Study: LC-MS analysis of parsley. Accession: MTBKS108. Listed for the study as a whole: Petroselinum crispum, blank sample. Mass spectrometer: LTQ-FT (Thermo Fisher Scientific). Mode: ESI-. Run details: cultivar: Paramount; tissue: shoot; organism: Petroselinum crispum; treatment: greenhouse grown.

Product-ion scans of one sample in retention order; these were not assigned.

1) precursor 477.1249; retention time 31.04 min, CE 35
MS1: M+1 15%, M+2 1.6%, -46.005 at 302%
strong (>30%): 431.2192
medium (5-30%): 189.1108 191.2431 293.0873 311.0083 315.2267 323.0233 339.0156 345.2589 351.3746 356.8966 373.2834 397.2090 432.2110 459.2857
weak (<5%): 150.9559 152.9965 207.1784 219.1593 232.7987 299.1028 317.1697 344.2722 347.1395

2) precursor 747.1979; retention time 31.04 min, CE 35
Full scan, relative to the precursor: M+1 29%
strong (>30%): 315.0330

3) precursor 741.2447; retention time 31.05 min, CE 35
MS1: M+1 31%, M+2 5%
strong (>30%): 309.1206
medium (5-30%): 431.2327 696.2469

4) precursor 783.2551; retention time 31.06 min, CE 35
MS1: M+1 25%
strong (>30%): 351.0961 563.2376
medium (5-30%): 291.2189 389.4221 401.2654 407.3786 431.1671 462.5513 503.2708 525.1331 564.3034 567.6163 584.9150 591.5412 600.9872 636.8215 685.0874 695.3553 707.9780 738.2817 739.1347
weak (<5%): 521.0464 545.7344 683.4868

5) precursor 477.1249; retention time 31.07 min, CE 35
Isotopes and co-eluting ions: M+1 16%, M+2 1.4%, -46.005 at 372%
strong (>30%): 293.0536 431.2371
medium (5-30%): 149.0434 152.8440 207.1302 221.0032 237.1126 275.2531 279.1928 284.2652 326.7968 331.2602 343.3658 345.2790 357.2435 389.0967 400.3361 433.0368 441.0888 446.4981 459.3700
weak (<5%): 354.8110 443.3099

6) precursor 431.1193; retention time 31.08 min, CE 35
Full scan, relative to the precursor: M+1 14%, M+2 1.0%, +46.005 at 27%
strong (>30%): 137.0052
medium (5-30%): 138.0681 178.9548 293.1775 299.0532 311.0685

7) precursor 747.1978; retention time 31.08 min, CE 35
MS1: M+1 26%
strong (>30%): 315.0861

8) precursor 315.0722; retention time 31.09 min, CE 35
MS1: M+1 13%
strong (>30%): 152.0084 152.9696
medium (5-30%): 108.0284 109.0396 151.0129 163.0079 165.0661 225.0857
weak (<5%): 135.0526 194.9968 206.9915

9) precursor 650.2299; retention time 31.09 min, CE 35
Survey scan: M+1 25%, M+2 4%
strong (>30%): 431.1479 432.1317
medium (5-30%): 218.1661 219.2080

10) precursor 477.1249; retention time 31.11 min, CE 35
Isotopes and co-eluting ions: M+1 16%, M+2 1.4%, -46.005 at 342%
strong (>30%): 293.0685 357.3965 431.2434 459.3369
medium (5-30%): 148.8637 153.0799 221.0224 233.0117 250.8823 301.1689 314.9688 323.1754 340.2163 341.1965 343.3076 344.2712 345.1669 367.0383 387.2741 390.2090 398.9521 401.3148 402.1786 413.3763 417.1859 429.3018 430.4021 433.2599 441.2010 445.2906
weak (<5%): 275.2010 347.0576 404.1737 446.3258

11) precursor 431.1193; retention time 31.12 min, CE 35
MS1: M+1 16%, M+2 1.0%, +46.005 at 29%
strong (>30%): 136.9469
medium (5-30%): 137.9326 179.0102 293.1584 299.0579 300.1533
weak (<5%): 311.0055

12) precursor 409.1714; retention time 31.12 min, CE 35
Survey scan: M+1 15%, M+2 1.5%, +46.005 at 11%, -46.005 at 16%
strong (>30%): 361.2286 363.1929
medium (5-30%): 178.9933 277.3201 293.0683 390.2280 391.3025
weak (<5%): 305.0806

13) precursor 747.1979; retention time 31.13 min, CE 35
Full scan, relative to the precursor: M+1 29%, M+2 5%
strong (>30%): 315.0951

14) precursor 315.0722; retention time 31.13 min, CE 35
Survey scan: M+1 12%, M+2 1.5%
strong (>30%): 151.9476 153.0622
medium (5-30%): 107.9236 109.0379 151.1021 162.9620 165.0717 225.1206
weak (<5%): 135.0449 207.0922

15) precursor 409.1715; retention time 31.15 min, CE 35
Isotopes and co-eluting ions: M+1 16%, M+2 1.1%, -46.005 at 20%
strong (>30%): 361.2392 363.1319
medium (5-30%): 179.0575 277.1743 391.2855

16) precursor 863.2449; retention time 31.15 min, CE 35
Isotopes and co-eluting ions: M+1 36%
strong (>30%): 431.1960

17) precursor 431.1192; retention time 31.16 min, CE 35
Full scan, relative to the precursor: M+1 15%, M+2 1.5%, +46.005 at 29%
strong (>30%): 136.9874
medium (5-30%): 138.0692 178.9449 293.0877 299.0677
weak (<5%): 191.0716 311.0962

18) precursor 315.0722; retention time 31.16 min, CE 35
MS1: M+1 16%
strong (>30%): 151.9402 152.9563
medium (5-30%): 107.9658 109.0383 135.0504 151.1035 162.9301 165.0418 225.0811
weak (<5%): 195.0717 207.0657

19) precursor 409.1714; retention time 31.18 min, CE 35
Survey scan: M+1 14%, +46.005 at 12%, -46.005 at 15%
strong (>30%): 363.0972
medium (5-30%): 179.0252 361.2523

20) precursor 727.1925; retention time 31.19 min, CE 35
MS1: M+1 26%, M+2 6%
strong (>30%): 709.1016 710.1402
medium (5-30%): 303.0356 321.1182 387.0318 405.0487 623.1710 624.1980

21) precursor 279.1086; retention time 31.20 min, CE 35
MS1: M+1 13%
strong (>30%): 117.0536
medium (5-30%): 101.0494 113.0427 159.0467 179.0644
weak (<5%): 88.9405

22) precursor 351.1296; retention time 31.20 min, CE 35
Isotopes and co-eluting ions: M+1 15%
strong (>30%): 189.1015 261.1180 291.1528
medium (5-30%): 170.9782 231.0548

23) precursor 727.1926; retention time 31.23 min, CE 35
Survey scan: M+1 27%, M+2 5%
strong (>30%): 709.1437 710.1192
medium (5-30%): 321.1016 386.9926 405.0436 623.1529 624.1374
weak (<5%): 302.9987

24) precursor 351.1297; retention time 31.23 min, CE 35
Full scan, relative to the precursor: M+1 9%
strong (>30%): 189.1401 261.0315 291.0827
medium (5-30%): 171.1002 231.1328

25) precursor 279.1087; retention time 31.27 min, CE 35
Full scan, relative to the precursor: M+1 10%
strong (>30%): 117.0255
medium (5-30%): 100.9735 113.0389 119.0322
weak (<5%): 88.9511 159.0052 178.9985

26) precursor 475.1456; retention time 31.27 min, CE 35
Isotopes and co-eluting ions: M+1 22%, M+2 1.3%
strong (>30%): 415.2814 457.2379
medium (5-30%): 157.0243 158.9319 172.9608 174.9676 214.9079 278.9954 299.1497 339.1338 343.1895 369.2733 395.1512 413.2190 439.1971
weak (<5%): 281.1650 357.3596 430.2255

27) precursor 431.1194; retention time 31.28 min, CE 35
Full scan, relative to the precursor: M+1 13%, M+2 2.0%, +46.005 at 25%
strong (>30%): 301.0345 415.1629
medium (5-30%): 137.0307 150.0676 167.0166 167.9998 169.0719 239.1751 257.1699 283.0752 389.1574
weak (<5%): 138.0916 343.1628

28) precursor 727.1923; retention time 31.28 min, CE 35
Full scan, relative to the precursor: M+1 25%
strong (>30%): 709.1263 710.2386
medium (5-30%): 320.9880 387.0403 405.0638 623.1335 624.1923
weak (<5%): 303.0582

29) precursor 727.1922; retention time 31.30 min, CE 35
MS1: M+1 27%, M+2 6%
strong (>30%): 709.1811
medium (5-30%): 321.0636 386.9503 623.1761
weak (<5%): 405.1102

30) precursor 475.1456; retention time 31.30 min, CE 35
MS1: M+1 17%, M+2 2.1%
strong (>30%): 415.1350 457.1219
medium (5-30%): 157.0401 172.9339 175.0768 299.1855 339.1717 357.3049 369.2844 395.1502 413.3061 439.2024
weak (<5%): 160.9406 215.0822 343.2783 430.1826

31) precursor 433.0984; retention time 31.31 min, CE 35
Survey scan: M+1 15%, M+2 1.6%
strong (>30%): 301.0680 415.2202
medium (5-30%): 150.0416 168.0530 169.0296 239.1362 257.1173 283.1266 389.2150
weak (<5%): 167.0336 179.0785 343.1060

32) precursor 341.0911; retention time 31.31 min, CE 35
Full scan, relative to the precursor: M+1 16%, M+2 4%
strong (>30%): 100.9460 112.9420 119.0192 143.0166 160.9978 178.9609
medium (5-30%): 124.9792 131.0407 148.8390 159.0536 249.1550 295.2115 323.0108
weak (<5%): 134.8601

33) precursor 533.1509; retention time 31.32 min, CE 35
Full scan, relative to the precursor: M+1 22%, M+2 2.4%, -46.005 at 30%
strong (>30%): 325.1259 486.8795 489.2775 495.2133 497.2311 515.2221
medium (5-30%): 221.8461 234.9716 280.9208 306.1333 319.2230 335.0323 371.3821 403.1535 413.2559 418.3058 429.3931 440.4492 441.1655 443.3491 445.1559 447.0421 461.2936 473.0637 499.3522 503.0667
weak (<5%): 423.4217

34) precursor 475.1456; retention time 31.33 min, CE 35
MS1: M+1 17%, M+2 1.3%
strong (>30%): 415.1338 457.1634
medium (5-30%): 156.9753 173.0420 175.0364 214.9782 299.1737 339.0119 357.1556 369.0808 395.2338 413.2205 439.1876
weak (<5%): 191.0558

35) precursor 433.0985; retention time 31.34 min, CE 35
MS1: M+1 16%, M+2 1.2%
strong (>30%): 301.0820 415.1169
medium (5-30%): 150.0218 167.1277 168.0076 168.9604 239.1761 257.0796 283.0599 389.2032
weak (<5%): 223.0995

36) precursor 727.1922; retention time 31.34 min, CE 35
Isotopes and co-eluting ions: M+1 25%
strong (>30%): 709.2079
medium (5-30%): 387.0084 405.0778 623.1653
weak (<5%): 303.1304 321.1172

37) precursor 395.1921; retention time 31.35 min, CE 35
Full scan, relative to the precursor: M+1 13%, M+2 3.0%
strong (>30%): 215.0958 233.0361 349.1474 377.2502
medium (5-30%): 153.0014 241.2210 293.0344 312.0434 337.3895 351.2057
weak (<5%): 160.1953 263.1526 353.3144 367.1255

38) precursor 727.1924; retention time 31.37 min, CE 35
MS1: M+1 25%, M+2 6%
strong (>30%): 709.1053
medium (5-30%): 386.9731 405.0696 623.1154
weak (<5%): 321.1207

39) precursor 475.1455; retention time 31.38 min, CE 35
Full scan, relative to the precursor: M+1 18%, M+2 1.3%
strong (>30%): 416.1813 458.1299
medium (5-30%): 157.0394 173.0051 174.8953 215.0049 299.0725 300.0863 340.1230 358.1761 370.2085 396.3124 414.3357 415.3535 432.2386 440.2152 457.3643
weak (<5%): 158.0063 369.1577

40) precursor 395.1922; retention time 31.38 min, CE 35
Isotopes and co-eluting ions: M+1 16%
strong (>30%): 349.2611 377.3191
medium (5-30%): 215.1201 233.2230 263.2686 273.8922 293.2203 303.2737 305.2432 335.1567 347.3222 351.2836 365.3425 375.2324
weak (<5%): 148.9882 160.9628 177.7899 240.9146 248.9274 255.1316
